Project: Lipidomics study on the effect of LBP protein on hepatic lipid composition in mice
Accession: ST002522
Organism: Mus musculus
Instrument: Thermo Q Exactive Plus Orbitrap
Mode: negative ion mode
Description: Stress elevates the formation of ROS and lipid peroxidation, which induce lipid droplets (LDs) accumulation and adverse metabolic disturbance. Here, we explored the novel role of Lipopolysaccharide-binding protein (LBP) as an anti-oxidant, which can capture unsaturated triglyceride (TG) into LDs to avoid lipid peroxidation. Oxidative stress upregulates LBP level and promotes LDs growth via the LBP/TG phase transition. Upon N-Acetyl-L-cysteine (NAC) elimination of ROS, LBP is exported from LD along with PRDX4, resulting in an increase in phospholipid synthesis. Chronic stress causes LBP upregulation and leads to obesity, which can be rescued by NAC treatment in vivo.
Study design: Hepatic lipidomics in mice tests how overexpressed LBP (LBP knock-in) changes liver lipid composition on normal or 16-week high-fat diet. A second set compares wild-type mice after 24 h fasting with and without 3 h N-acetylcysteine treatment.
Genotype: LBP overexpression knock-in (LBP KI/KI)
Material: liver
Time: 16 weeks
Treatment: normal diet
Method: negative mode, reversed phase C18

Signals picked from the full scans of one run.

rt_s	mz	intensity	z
127	640.2512	1.4e5	-
127	221.0228	1.2e5	-
127	776.2268	1.2e5	-
127	948.6088	1.0e5	-
127	722.2944	7.9e4	-
127	346.0157	7.9e4	-
127	340.1224	6.9e4	-
127	750.2417	6.4e4	-
127	844.2152	5.9e4	-
127	299.1843	5.2e4	-
127	203.0906	4.8e4	-
127	494.2413	4.6e4	-
128	320.8841	3.0e5	-
128	367.9040	1.7e5	-
128	552.1995	1.3e5	-
128	536.2362	1.2e5	-
128	229.8724	9.5e4	-
128	323.9762	8.5e4	-
128	712.2721	7.4e4	-
128	443.2982	6.4e4	-
128	298.9999	5.9e4	-
130	279.0371	5.8e4	-
131	650.2204	2.3e5	-
131	947.6058	2.2e5	-
131	702.3171	2.1e5	1
131	495.3770	1.6e5	-
131	718.2066	1.2e5	-
131	770.3038	1.0e5	-
131	1015.5920	8.7e4	-
131	764.2865	8.1e4	-
131	577.2847	7.8e4	-
131	270.2138	7.8e4	-
131	486.3495	7.5e4	-
131	794.3888	6.6e4	-
131	466.1199	4.8e4	-
131	215.1633	4.6e4	-
132	582.2327	3.0e5	-
132	656.2376	2.0e5	-
132	696.3009	1.7e5	-
132	301.5449	1.4e5	-
132	510.2335	1.2e5	-
132	506.3218	1.2e5	-
132	379.0801	1.2e5	-
132	779.2030	8.8e4	-
132	604.2242	7.8e4	-
132	271.0052	4.5e4	-
132	323.1839	4.1e4	-
132	296.2290	4.0e4	-
134	730.2770	1.2e5	-
134	378.0864	7.9e4	-
134	819.2485	7.7e4	-
134	339.2518	6.3e4	-
134	207.0645	5.1e4	-
134	523.0860	4.7e4	-
134	214.0128	4.6e4	-
134	456.1020	4.3e4	-
134	253.1062	4.2e4	-
135	767.2281	1.2e5	-
135	592.3588	1.1e5	-
135	698.2328	9.7e4	-
135	506.2854	9.6e4	-
135	1094.6454	8.9e4	-
135	349.8727	7.1e4	-
135	835.2148	6.8e4	-
135	578.2184	5.5e4	-
135	294.1769	5.3e4	-
135	207.9743	5.2e4	-
135	667.2729	4.9e4	-
136	228.7967	2.1e5	-
136	699.2404	1.8e5	1
136	472.8310	1.4e5	-
136	336.8566	1.2e5	-
136	390.8682	1.1e5	-
138	262.7669	1.9e5	-
138	252.7758	1.3e5	-
138	225.8955	1.3e5	-
138	219.8434	9.4e4	-
138	443.8287	5.6e4	-
138	361.8874	5.5e4	-
138	233.9285	4.7e4	-
139	865.2482	1.2e5	-
139	871.2656	9.1e4	-
139	599.3623	8.6e4	-
139	697.2830	8.5e4	-
139	683.2782	6.6e4	-
139	933.2347	5.1e4	-
139	524.3310	4.7e4	-
139	684.4042	4.6e4	-
140	729.2746	3.0e5	-
140	614.2656	2.0e5	1
140	803.2783	1.8e5	1
140	797.2611	1.7e5	1
140	608.2490	1.5e5	1
140	480.2961	1.0e5	-
140	657.2754	9.2e4	-
140	697.3523	8.7e4	-
140	676.2351	8.5e4	-
140	751.2620	7.7e4	-
140	217.1061	6.5e4	-
140	744.2226	5.8e4	-
